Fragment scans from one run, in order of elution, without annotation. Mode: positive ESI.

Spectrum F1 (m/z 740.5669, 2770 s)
> 40 %: m/z 184.073
10–40 %: m/z 146.981 681.485 740.557
≤ 10 %: m/z 141.158 164.007 185.080 195.005 226.948 242.922 281.280 362.925 381.294 535.503 536.509 537.507 547.450 557.481 558.498 603.529 682.485 683.498 728.522

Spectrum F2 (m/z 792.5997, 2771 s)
> 40 %: m/z 146.981 184.073 733.513 734.518
10–40 %: m/z 587.540 609.518 728.520 735.518
≤ 10 %: m/z 125.133 164.007 185.078 186.081 226.954 227.951 307.293 362.919 430.905 588.538 611.521 669.442 729.513 731.496 732.505 736.526 737.534 738.633 755.544 790.560

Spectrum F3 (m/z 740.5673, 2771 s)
> 40 %: m/z 184.073
10–40 %: m/z 146.980 535.505 681.487 682.484
≤ 10 %: m/z 104.105 125.003 130.047 164.008 185.076 195.004 216.922 226.948 333.950 362.919 363.294 381.298 430.924 464.345 536.511 557.491 558.490 603.524 683.477 685.486 695.486 696.453 729.531

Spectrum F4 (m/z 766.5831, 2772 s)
> 40 %: m/z 184.073
10–40 %: m/z 146.982 707.496 708.502
≤ 10 %: m/z 164.007 185.076 195.005 226.951 362.929 430.911 561.524 583.509 584.512 587.515 709.497 711.494

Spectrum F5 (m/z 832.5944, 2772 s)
> 40 %: m/z 146.980 184.073 649.515 773.506 832.584
10–40 %: m/z 361.281 362.922 650.522 707.505 708.513 728.518 729.522 766.566 767.572 774.502
≤ 10 %: m/z 164.990 226.948 341.308 362.959 430.911 431.910 441.061 459.032 526.334 775.509 775.589 776.578 777.571

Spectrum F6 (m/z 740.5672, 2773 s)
> 40 %: m/z 184.073
10–40 %: m/z 146.981 381.295 681.481 682.491 740.564
≤ 10 %: m/z 147.983 183.872 183.993 185.077 194.104 226.951 362.934 382.308 535.512 536.512 537.532 545.450 557.503 558.489 559.508 603.543 669.453 683.492 684.484 695.478 729.546 738.527

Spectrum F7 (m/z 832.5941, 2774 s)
> 40 %: m/z 146.982 184.073 766.577 773.505 832.584
10–40 %: m/z 627.532 649.513 650.514 654.552 707.499 767.574 774.510 774.579 776.596 777.550
≤ 10 %: m/z 183.051 362.924 378.906 389.321 430.913 471.248 728.531 765.573 775.515 775.582 776.551 778.535 792.585

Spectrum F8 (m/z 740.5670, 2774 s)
> 40 %: m/z 184.074
10–40 %: m/z 146.983 681.486 682.488
≤ 10 %: m/z 124.996 151.904 158.970 162.958 164.011 164.995 226.947 295.260 381.297 382.303 535.513 536.501 557.486 558.492 602.517 683.489 684.485

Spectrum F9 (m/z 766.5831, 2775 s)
> 40 %: m/z 184.073
10–40 %: m/z 146.982 583.503 707.498 708.503
≤ 10 %: m/z 104.106 125.000 164.009 185.075 195.004 226.951 362.923 561.523 562.530 584.508 587.500 625.510 709.513 764.550

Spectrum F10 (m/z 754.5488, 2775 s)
> 40 %: m/z 146.981 184.075 361.271 695.462
10–40 %: m/z 145.101 203.179 226.952 269.225 362.280 392.291 441.240 549.481 571.469 572.480 573.474 611.529 696.472 697.485 710.391
≤ 10 %: m/z 95.045 121.103 294.325 339.296 570.523 694.507 698.473 707.500 752.564

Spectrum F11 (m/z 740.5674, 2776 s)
> 40 %: m/z 184.073
10–40 %: m/z 681.482
≤ 10 %: m/z 120.968 125.000 146.981 157.964 158.965 164.005 185.073 226.265 226.951 381.299 382.299 535.500 536.496 536.507 536.523 557.487 575.497 601.514 603.536 669.435 682.485 683.488 684.485 728.516 738.505

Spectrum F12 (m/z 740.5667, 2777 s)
> 40 %: m/z 184.073
10–40 %: m/z 146.982 681.488 682.487 740.556
≤ 10 %: m/z 104.855 120.968 124.998 133.103 164.009 173.134 185.074 226.949 265.955 294.946 363.289 381.299 382.301 482.371 535.511 545.457 557.490 597.486 601.522 603.546 683.501 684.485 695.462

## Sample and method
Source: Homo sapiens
Mass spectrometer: maXis
Run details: material: sputum; method: maXis instrument, HPLC; clinical group: cystic fibrosis
Dataset: CF sputum HPLC CF v non-CF maxis
